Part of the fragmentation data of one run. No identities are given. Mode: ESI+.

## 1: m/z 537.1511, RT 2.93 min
LOW, ≤ 5 %: 390.097. MID, 5–25 %: 187.007; 206.021; 224.033; 242.042; 259.048; 371.081; 372.084; 389.090. TOP, > 60 %: 205.017; 223.029; 241.039.

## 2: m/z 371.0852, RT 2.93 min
LOW, ≤ 5 %: 163.008; 188.010; 259.053. MID, 5–25 %: 206.020; 224.032; 242.043. HIGH, 25–60 %: 187.007. TOP, > 60 %: 205.017; 223.028; 241.039.

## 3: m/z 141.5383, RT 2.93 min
MID, 5–25 %: 56.966; 71.951; 79.001; 79.052; 80.010; 81.033; 88.007; 91.014; 91.054; 94.006; 95.047; 97.966; 98.022; 100.017; 104.059; 105.047; 107.025; 108.052; 109.021; 121.023; 121.066; 125.037; 130.029; 132.997. HIGH, 25–60 %: 94.042; 103.054; 116.030. TOP, > 60 %: 107.050.

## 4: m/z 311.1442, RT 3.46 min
LOW, ≤ 5 %: 77.037; 79.053; 84.082; 91.058; 117.071; 140.918; 143.070; 145.085; 158.914; 160.074; 174.900; 203.083; 208.013; 225.090; 249.093; 253.084. MID, 5–25 %: 108.055; 118.066; 144.081; 147.065; 155.062; 170.058; 188.071; 211.075; 267.105; 277.090. HIGH, 25–60 %: 146.060. TOP, > 60 %: 107.049.

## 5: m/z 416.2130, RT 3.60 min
LOW, ≤ 5 %: 131.048; 166.118; 167.071; 191.074; 195.077; 206.112; 212.079; 255.065; 256.074; 313.106; 330.926. MID, 5–25 %: 73.026; 121.029; 122.033; 166.058; 183.080; 192.043; 208.071; 211.080; 239.070; 252.095; 271.098; 358.127. HIGH, 25–60 %: 107.049; 251.093; 357.134. TOP, > 60 %: 165.055; 207.067.

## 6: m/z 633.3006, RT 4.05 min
LOW, ≤ 5 %: 124.073; 269.124; 279.137; 302.113; 313.134; 320.105; 358.151; 381.069; 390.183; 438.891; 487.193; 511.134. MID, 5–25 %: 180.104; 303.177; 343.127; 345.147; 392.192; 436.190; 451.204; 465.225; 466.231; 491.208; 492.205. HIGH, 25–60 %: 450.201; 510.218; 633.294. TOP, > 60 %: 508.209; 509.213.

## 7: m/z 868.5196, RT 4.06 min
TOP, > 60 %: 217.084; 247.128; 483.162; 695.211.

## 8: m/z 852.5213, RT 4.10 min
LOW, ≤ 5 %: 425.090; 432.171; 486.204; 550.154; 592.321; 694.911; 727.268; 740.202; 838.323. TOP, > 60 %: 852.513.

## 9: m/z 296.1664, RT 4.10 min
LOW, ≤ 5 %: 84.960; 106.065; 162.090; 181.104; 213.131; 214.919; 264.129; 284.150. MID, 5–25 %: 96.081; 110.060; 126.087; 136.076; 164.072; 180.104; 211.128; 225.138; 270.134; 271.145; 283.144. HIGH, 25–60 %: 125.084; 285.161. TOP, > 60 %: 124.076.

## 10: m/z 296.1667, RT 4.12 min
LOW, ≤ 5 %: 214.919; 225.133; 270.133; 272.148; 282.136. MID, 5–25 %: 96.082; 126.089; 136.075; 164.071; 180.100; 211.125; 271.148; 283.143; 284.147; 286.167. HIGH, 25–60 %: 110.060; 285.160. TOP, > 60 %: 124.077; 125.083.

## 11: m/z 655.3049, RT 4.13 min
LOW, ≤ 5 %: 232.002; 286.164; 313.167; 352.177; 356.145; 387.132; 481.204; 629.315; 655.301. MID, 5–25 %: 346.146; 409.104; 469.222; 470.234; 471.226; 534.203; 592.314; 615.280; 616.280; 633.302; 635.279; 636.277. TOP, > 60 %: 345.145.

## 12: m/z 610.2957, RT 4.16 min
MID, 5–25 %: 125.085; 245.114; 289.177; 291.167; 303.169; 325.156; 343.162; 344.184; 366.151; 389.072; 416.958; 464.225; 466.232; 467.241; 489.229; 491.231; 498.235; 569.316; 591.692; 592.326. HIGH, 25–60 %: 490.236; 591.318. TOP, > 60 %: 365.148.

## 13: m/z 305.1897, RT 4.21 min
LOW, ≤ 5 %: 131.002; 166.944; 180.907. MID, 5–25 %: 121.088; 162.091; 181.104. HIGH, 25–60 %: 120.081. TOP, > 60 %: 180.102.

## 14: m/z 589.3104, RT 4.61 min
LOW, ≤ 5 %: 301.160; 333.183; 344.171; 347.195; 349.212; 390.183; 404.199; 447.216; 450.201; 468.243; 572.276. MID, 5–25 %: 299.141; 343.165; 346.191; 348.207; 392.197; 405.202; 406.214; 422.238; 462.202; 463.209; 467.238; 589.303. HIGH, 25–60 %: 421.237; 466.232. TOP, > 60 %: 464.219; 465.224.

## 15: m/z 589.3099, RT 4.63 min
LOW, ≤ 5 %: 301.156; 407.220. MID, 5–25 %: 299.140; 333.184; 343.165; 346.193; 348.208; 349.210; 392.197; 405.208; 406.213; 421.236; 422.239; 447.215; 467.237; 589.303. HIGH, 25–60 %: 466.230. TOP, > 60 %: 464.219; 465.225.

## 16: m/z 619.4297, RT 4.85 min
LOW, ≤ 5 %: 125.991; 247.935; 289.944; 349.963; 351.965; 353.955; 371.970; 437.346; 559.024; 602.031. MID, 5–25 %: 331.956; 393.971; 395.972; 413.975; 415.969; 455.351; 455.987; 475.990; 541.010. HIGH, 25–60 %: 477.991; 558.018. TOP, > 60 %: 540.006.

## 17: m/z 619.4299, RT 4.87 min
LOW, ≤ 5 %: 290.925; 353.951; 395.966; 437.338; 457.983; 477.000; 478.984. MID, 5–25 %: 289.946; 331.953; 351.963; 393.970; 413.979; 415.969; 455.990; 475.999; 541.011. HIGH, 25–60 %: 477.988; 558.014. TOP, > 60 %: 540.006.

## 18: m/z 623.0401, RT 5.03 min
LOW, ≤ 5 %: 290.931; 331.956; 351.962; 395.970; 457.990; 478.984. MID, 5–25 %: 353.958; 393.969; 413.979; 415.974; 455.990; 475.992; 541.006; 558.018. HIGH, 25–60 %: 477.991. TOP, > 60 %: 540.006; 623.031.

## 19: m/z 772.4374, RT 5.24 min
LOW, ≤ 5 %: 311.941; 343.167; 570.856. MID, 5–25 %: 304.172; 319.105; 345.182; 359.189; 483.265; 647.346; 648.358; 649.339; 677.167. HIGH, 25–60 %: 180.102; 358.187; 482.267. TOP, > 60 %: 303.173; 357.182.

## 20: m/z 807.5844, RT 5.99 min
LOW, ≤ 5 %: 434.296. MID, 5–25 %: 357.279; 433.293. HIGH, 25–60 %: 416.285. TOP, > 60 %: 415.282.

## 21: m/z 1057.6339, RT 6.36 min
LOW, ≤ 5 %: 500.321; 1056.097. TOP, > 60 %: 1057.620.

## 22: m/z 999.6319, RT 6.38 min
MID, 5–25 %: 187.147; 191.182; 201.163; 203.178; 236.136; 391.300; 392.304; 409.311; 419.294; 435.286; 438.306; 439.326; 451.289; 453.296; 457.327; 466.305; 481.292; 482.300; 483.314; 499.301; 917.590; 935.608; 946.610; 953.611; 981.613. HIGH, 25–60 %: 235.134; 455.316. TOP, > 60 %: 437.307.

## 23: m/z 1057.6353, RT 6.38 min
LOW, ≤ 5 %: 497.260. TOP, > 60 %: 1057.625.

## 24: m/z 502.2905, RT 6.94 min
LOW, ≤ 5 %: 435.266. MID, 5–25 %: 398.242; 416.260; 434.266; 452.276; 453.280; 469.289. HIGH, 25–60 %: 397.239; 415.254; 433.263. TOP, > 60 %: 451.273.

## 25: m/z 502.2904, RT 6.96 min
LOW, ≤ 5 %: 197.116; 469.292. MID, 5–25 %: 398.243; 416.255; 434.266; 452.278; 453.278. HIGH, 25–60 %: 397.242; 415.253; 433.261. TOP, > 60 %: 451.273.

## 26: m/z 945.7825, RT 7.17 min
LOW, ≤ 5 %: 645.502. MID, 5–25 %: 346.242; 639.490; 640.493; 641.493; 642.496; 643.483. TOP, > 60 %: 345.237.

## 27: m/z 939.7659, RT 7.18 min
LOW, ≤ 5 %: 375.243. MID, 5–25 %: 345.239; 357.233; 641.495. HIGH, 25–60 %: 640.491. TOP, > 60 %: 639.488.

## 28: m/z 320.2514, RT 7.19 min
TOP, > 60 %: 107.087; 111.116; 137.100; 139.112; 149.133; 227.094; 233.127; 273.140.

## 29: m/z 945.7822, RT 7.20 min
LOW, ≤ 5 %: 357.233; 375.244; 644.485; 647.479. MID, 5–25 %: 323.261; 346.240; 640.492; 641.493; 642.490; 643.481; 645.500. TOP, > 60 %: 345.238.

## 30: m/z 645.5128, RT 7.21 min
LOW, ≤ 5 %: 339.232; 358.235; 643.487. MID, 5–25 %: 344.218; 361.223. HIGH, 25–60 %: 346.243. TOP, > 60 %: 345.237.

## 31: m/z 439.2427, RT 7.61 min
LOW, ≤ 5 %: 149.011; 223.100; 393.244. MID, 5–25 %: 130.999; 320.198; 338.208; 355.216. HIGH, 25–60 %: 319.196. TOP, > 60 %: 337.205.

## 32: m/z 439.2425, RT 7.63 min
LOW, ≤ 5 %: 117.996; 437.198. MID, 5–25 %: 321.202; 337.277; 338.211; 355.216. HIGH, 25–60 %: 319.196. TOP, > 60 %: 337.204.

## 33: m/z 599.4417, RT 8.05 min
LOW, ≤ 5 %: 124.090; 320.196; 339.212; 357.222; 492.221. MID, 5–25 %: 338.209; 355.220. HIGH, 25–60 %: 319.195. TOP, > 60 %: 337.208.

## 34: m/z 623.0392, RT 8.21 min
LOW, ≤ 5 %: 289.948; 291.939; 351.956; 353.958; 373.964; 395.962; 478.990. MID, 5–25 %: 287.950; 331.955; 393.971; 413.979; 415.978; 455.988; 457.984; 475.994; 541.006; 559.015. HIGH, 25–60 %: 477.990; 558.018. TOP, > 60 %: 540.007; 623.032.

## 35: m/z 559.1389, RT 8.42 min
TOP, > 60 %: 80.947; 301.210; 399.155.

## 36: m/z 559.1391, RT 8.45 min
LOW, ≤ 5 %: 225.059; 226.050; 262.075; 265.187; 287.006; 301.065; 358.074. TOP, > 60 %: 559.131.

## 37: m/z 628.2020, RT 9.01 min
MID, 5–25 %: 73.046; 80.948; 167.057; 224.069; 225.044; 267.000; 281.053; 282.050; 284.835; 285.006; 286.020; 288.010; 297.082; 299.063; 300.068; 301.059; 341.022; 342.016; 357.067; 359.026; 359.069; 360.027; 429.088; 625.029. HIGH, 25–60 %: 223.064; 356.070; 371.101. TOP, > 60 %: 355.071.

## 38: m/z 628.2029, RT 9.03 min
MID, 5–25 %: 73.048; 74.053; 167.056; 184.886; 228.032; 266.996; 267.999; 285.010; 287.014; 303.027; 341.015; 356.070; 358.069; 359.029; 360.028; 360.055; 361.027; 371.107; 429.085. HIGH, 25–60 %: 223.065; 225.043; 281.050; 299.063; 357.067. TOP, > 60 %: 355.070.

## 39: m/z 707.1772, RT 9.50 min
LOW, ≤ 5 %: 223.062; 242.848; 268.991; 299.060; 311.143; 355.066; 361.025; 374.096; 376.091; 430.101. TOP, > 60 %: 707.168.

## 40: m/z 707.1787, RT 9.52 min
LOW, ≤ 5 %: 91.057; 209.034; 223.065; 225.041; 226.066; 242.849; 281.050; 282.049; 284.811; 285.006; 297.182; 299.075; 300.062; 301.059; 341.024; 342.022; 355.078; 356.069; 357.066; 359.080; 360.024; 361.026; 372.100; 373.093; 429.086; 446.129. TOP, > 60 %: 707.169.

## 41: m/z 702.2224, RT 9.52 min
MID, 5–25 %: 73.049; 91.058; 224.063; 225.057; 239.099; 281.052; 285.013; 292.286; 297.087; 299.059; 341.020; 342.020; 356.070; 357.068; 360.028; 372.102; 373.078; 429.091; 430.086; 431.085; 439.213; 445.122; 446.719. HIGH, 25–60 %: 223.062; 359.033; 371.104. TOP, > 60 %: 355.071.

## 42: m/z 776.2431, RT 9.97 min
MID, 5–25 %: 73.045; 209.079; 266.997; 281.053; 282.053; 285.008; 300.063; 301.059; 357.070; 358.067; 360.025; 361.020; 372.102; 373.110; 430.089; 431.087; 445.118; 446.119; 447.125; 503.107. HIGH, 25–60 %: 223.065; 297.082; 299.059; 356.072; 359.031; 371.102; 429.088. TOP, > 60 %: 355.072.

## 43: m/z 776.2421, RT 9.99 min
MID, 5–25 %: 73.046; 167.054; 224.066; 225.041; 266.997; 281.050; 284.811; 285.011; 297.084; 300.064; 301.060; 341.021; 356.070; 360.030; 361.032; 372.100; 373.096; 415.037; 429.092; 430.100; 431.082; 445.115. HIGH, 25–60 %: 223.065; 299.061; 357.067; 359.030; 371.100. TOP, > 60 %: 355.069.

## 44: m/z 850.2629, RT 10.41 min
LOW, ≤ 5 %: 224.067. MID, 5–25 %: 223.065; 239.097; 281.050; 285.012; 297.084; 298.081; 299.061; 300.062; 341.020; 358.066; 359.029; 373.097; 374.098; 415.048; 430.093; 431.089; 445.120; 446.121; 447.124; 503.101; 504.105. HIGH, 25–60 %: 356.073; 357.068; 371.102; 372.103; 429.087. TOP, > 60 %: 355.070.

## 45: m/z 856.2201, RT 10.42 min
MID, 5–25 %: 224.065; 285.007; 298.081; 300.062; 301.060; 359.025; 361.030; 375.078; 430.089; 505.115. HIGH, 25–60 %: 223.065; 225.061; 297.084; 299.068; 341.021; 358.071; 359.065; 360.032; 371.101; 374.103; 431.089; 432.082; 447.118. TOP, > 60 %: 355.072; 356.069; 357.070; 372.097; 373.103.

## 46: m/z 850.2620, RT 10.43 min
LOW, ≤ 5 %: 167.057; 239.097; 285.009. MID, 5–25 %: 73.048; 223.065; 281.053; 297.082; 298.088; 300.062; 301.061; 341.018; 357.068; 358.072; 359.030; 373.095; 374.101; 415.040; 430.089; 431.087; 446.127; 503.108. HIGH, 25–60 %: 299.061; 356.072; 372.104; 429.090; 445.123. TOP, > 60 %: 355.070; 371.101.

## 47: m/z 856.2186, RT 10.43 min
LOW, ≤ 5 %: 360.067; 375.094; 430.087; 432.087. MID, 5–25 %: 190.900; 223.067; 224.063; 225.058; 226.060; 286.021; 299.086; 300.065; 301.065; 356.073; 358.069; 360.026; 361.029; 362.028; 371.103; 372.108; 373.097; 429.090; 431.088; 445.120; 446.131. HIGH, 25–60 %: 355.071; 357.069. TOP, > 60 %: 856.208.

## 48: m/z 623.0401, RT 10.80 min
MID, 5–25 %: 82.947; 124.088; 148.982; 163.002; 179.069; 193.080; 247.934; 270.987; 289.943; 293.135; 311.949; 345.153; 352.944; 391.973; 393.971; 411.985; 415.972; 455.988; 475.993; 478.998; 541.010; 559.023; 620.485. HIGH, 25–60 %: 413.975; 477.989; 558.021. TOP, > 60 %: 540.009; 623.032.

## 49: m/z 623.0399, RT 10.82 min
MID, 5–25 %: 80.947; 163.074; 246.095; 289.949; 319.187; 331.954; 333.945; 352.116; 391.973; 393.978; 413.978; 415.971; 455.987; 475.993; 478.988; 541.005; 558.015. HIGH, 25–60 %: 477.994. TOP, > 60 %: 540.004; 623.031.

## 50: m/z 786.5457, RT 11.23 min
MID, 5–25 %: 123.095; 197.078; 226.952; 323.146; 495.266; 551.290; 552.333; 663.448; 664.456; 783.396; 784.213. HIGH, 25–60 %: 122.097; 551.329; 607.387. TOP, > 60 %: 124.086.

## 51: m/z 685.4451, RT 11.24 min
TOP, > 60 %: 685.436.

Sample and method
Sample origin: Homo sapiens
Instrument: maXis
Preparation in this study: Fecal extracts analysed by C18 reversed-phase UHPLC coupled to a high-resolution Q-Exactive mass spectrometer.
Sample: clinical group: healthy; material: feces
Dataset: IBD Severity Part 2 Human Samples
